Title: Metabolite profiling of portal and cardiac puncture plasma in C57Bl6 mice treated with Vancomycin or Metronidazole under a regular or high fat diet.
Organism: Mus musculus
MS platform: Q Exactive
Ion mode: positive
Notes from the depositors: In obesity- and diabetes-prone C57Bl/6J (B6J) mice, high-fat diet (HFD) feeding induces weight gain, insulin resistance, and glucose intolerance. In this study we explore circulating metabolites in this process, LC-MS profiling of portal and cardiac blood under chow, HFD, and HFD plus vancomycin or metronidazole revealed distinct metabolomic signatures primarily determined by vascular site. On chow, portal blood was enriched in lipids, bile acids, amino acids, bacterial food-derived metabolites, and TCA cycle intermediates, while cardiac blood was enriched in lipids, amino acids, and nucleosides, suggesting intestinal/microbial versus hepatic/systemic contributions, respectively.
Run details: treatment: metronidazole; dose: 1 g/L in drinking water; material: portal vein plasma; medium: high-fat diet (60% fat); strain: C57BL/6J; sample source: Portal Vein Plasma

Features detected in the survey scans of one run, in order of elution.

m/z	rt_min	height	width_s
171.148	1.26	6.0e5	4
296.043	1.29	5.3e5	9
85.039	1.29	2.7e5	26
173.077	1.30	2.7e5	9
130.060	1.31	5.6e5	5
74.096	1.32	8.6e5	2
114.986	1.32	4.3e5	2
171.148	1.34	5.1e5	4
217.103	1.34	3.2e5	7
114.986	1.35	6.1e5	1
135.101	1.35	2.8e5	3
140.106	1.36	2.4e5	63
74.096	1.37	8.9e5	3
163.132	1.38	7.8e5	5
312.885	1.40	8.8e5	6
74.096	1.40	8.3e5	3
114.986	1.40	7.9e5	3
308.890	1.40	3.0e5	6
144.981	1.40	2.3e5	2
310.887	1.40	9.3e5	6
116.984	1.40	8.7e5	6
506.791	1.40	4.8e5	6
508.789	1.40	4.8e5	6
314.883	1.40	2.7e5	6
409.838	1.40	2.6e5	6
504.792	1.40	2.5e5	6
171.148	1.41	4.7e5	3
86.096	1.41	4.6e5	4
74.096	1.44	5.8e5	9
293.209	1.51	2.7e5	4
714.612	1.52	2.2e6	8
367.333	1.52	8.3e5	6
295.225	1.52	7.7e5	7
383.328	1.52	3.8e5	7
269.224	1.52	3.7e5	4
277.214	1.52	2.7e5	7
776.224	1.52	5.4e5	3
610.179	1.52	4.4e5	4
684.197	1.52	2.5e5	4
532.437	1.53	1.2e6	4
515.410	1.53	4.2e5	5
664.452	1.53	1.6e6	5
680.474	1.53	1.6e6	5
219.173	1.53	1.5e6	5
636.551	1.53	1.1e6	5
682.534	1.53	4.6e5	5
660.551	1.53	3.8e5	5
684.549	1.53	3.6e5	5
698.603	1.53	3.4e5	5
337.271	1.53	3.0e5	4
339.287	1.53	2.5e5	5
708.505	1.53	2.4e5	4
698.493	1.53	2.2e5	4
662.567	1.54	3.2e5	5
663.449	1.54	3.4e6	5
621.305	1.54	1.7e6	5
536.163	1.54	1.1e6	4
702.207	1.54	8.8e5	3
634.536	1.54	8.5e5	5
144.981	1.54	7.8e5	1
658.536	1.54	6.6e5	5
637.555	1.54	4.8e5	6
146.980	1.54	4.6e5	1
666.363	1.54	3.5e5	4
638.332	1.55	2.3e6	5
371.355	1.55	9.3e5	8
638.567	1.55	4.0e5	6
716.619	1.55	3.4e5	7
610.536	1.55	3.3e5	6
682.357	1.55	4.6e5	4
632.520	1.55	2.4e5	5
628.189	1.56	1.1e6	3
637.300	1.57	3.1e6	5
419.315	1.57	2.8e5	7
371.098	1.57	1.3e6	4
576.328	1.57	1.2e6	3
554.172	1.57	9.3e5	4
660.463	1.57	3.5e5	4
363.250	1.57	2.9e5	3
72.701	1.57	2.7e5	5
411.177	1.57	2.6e5	3
307.115	1.57	2.3e5	4
473.316	1.57	2.3e5	3
223.062	1.58	5.8e5	5
646.447	1.58	3.1e5	4
445.117	1.58	2.5e5	5
786.529	1.58	2.3e5	4
463.128	1.58	3.4e5	3
377.226	1.58	2.9e5	4
202.016	1.59	2.9e5	3
758.498	1.59	6.5e5	4
632.432	1.59	5.2e5	4
297.080	1.59	3.3e5	4
172.115	1.60	8.6e5	5
572.412	1.60	4.9e5	4
474.376	1.60	4.5e5	4
443.334	1.60	3.7e5	4
546.397	1.60	3.5e5	4
731.471	1.60	3.2e5	5
416.307	1.60	8.0e5	2
460.360	1.60	7.5e5	4
746.498	1.60	6.8e5	4
732.483	1.60	6.7e5	5
420.329	1.60	6.3e5	4
618.416	1.60	4.4e5	6
702.472	1.60	2.9e5	5
533.375	1.60	2.7e5	3
560.406	1.60	2.3e5	4
544.382	1.61	2.9e6	4
446.345	1.61	7.9e5	4
501.376	1.61	6.9e5	4
723.423	1.61	3.2e5	3
559.400	1.62	1.2e6	4
518.367	1.62	1.0e6	5
397.292	1.62	8.7e5	4
730.468	1.62	8.2e5	5
518.402	1.62	7.8e5	4
744.483	1.62	5.7e5	5
604.402	1.62	5.4e5	6
279.230	1.62	3.5e5	7
733.486	1.62	3.0e5	5
528.351	1.62	2.9e5	4
414.291	1.62	2.8e5	4
504.387	1.62	2.6e5	3
251.045	1.62	2.2e5	3
668.250	1.62	2.2e5	5
590.386	1.62	9.9e5	5
418.314	1.62	8.9e5	4
401.287	1.62	7.1e5	4
535.322	1.62	5.5e5	3
204.086	1.62	5.1e5	7
458.344	1.62	4.1e5	3
150.054	1.62	3.2e5	3
695.391	1.62	2.4e5	4
430.313	1.63	3.0e6	4
227.199	1.63	1.2e6	5
182.080	1.63	8.1e5	3
86.096	1.63	5.6e5	2
512.283	1.63	5.1e5	2
444.329	1.63	4.8e5	3
507.290	1.63	4.7e5	3
337.141	1.63	2.9e5	4
704.452	1.63	1.3e6	4
413.287	1.63	1.3e6	4
279.157	1.63	8.8e5	4
556.271	1.63	7.0e5	3
455.333	1.63	4.0e5	3
395.276	1.63	2.5e5	4
588.407	1.63	2.3e5	5
790.524	1.63	1.8e6	4
199.168	1.63	1.2e6	4
163.074	1.63	1.1e6	3
414.225	1.63	1.0e6	3
149.023	1.63	7.1e5	4
781.464	1.63	5.3e5	3
343.152	1.63	4.6e5	3
473.344	1.63	4.5e5	3
281.246	1.63	2.7e5	6
404.298	1.64	2.5e6	4
416.297	1.64	2.1e6	3
716.452	1.64	1.7e6	4
490.371	1.64	1.0e6	3
506.236	1.64	9.4e5	3
387.271	1.64	8.4e5	3
562.355	1.64	6.5e5	4
321.164	1.64	4.8e5	3
385.329	1.64	3.5e5	3
205.085	1.64	3.0e5	3
164.033	1.64	2.8e5	3
297.240	1.64	2.7e5	5
402.282	1.64	1.4e6	3
702.436	1.64	1.0e6	4
319.224	1.64	7.8e5	3
446.271	1.64	6.1e5	2
299.256	1.64	4.8e5	5
616.401	1.64	4.4e5	3
460.322	1.64	3.7e5	7
330.261	1.64	3.5e5	3
519.370	1.64	3.4e5	5
86.277	1.64	3.3e5	3
476.355	1.64	3.1e5	5
704.487	1.64	3.1e5	4
504.278	1.64	2.6e5	2
197.153	1.64	2.6e5	3
371.313	1.64	2.4e5	3
269.098	1.64	2.4e5	3
459.329	1.64	2.4e5	3
316.246	1.64	2.2e5	2
762.493	1.65	3.2e6	3
688.421	1.65	1.6e6	3
390.282	1.65	9.3e5	3
443.309	1.65	9.2e5	3
388.266	1.65	7.9e5	3
576.371	1.65	7.0e5	5
676.456	1.65	4.6e5	3
387.308	1.65	4.2e5	3
741.472	1.65	2.5e5	2
360.178	1.65	2.2e5	3
767.448	1.65	2.2e5	3
676.420	1.65	2.3e6	3
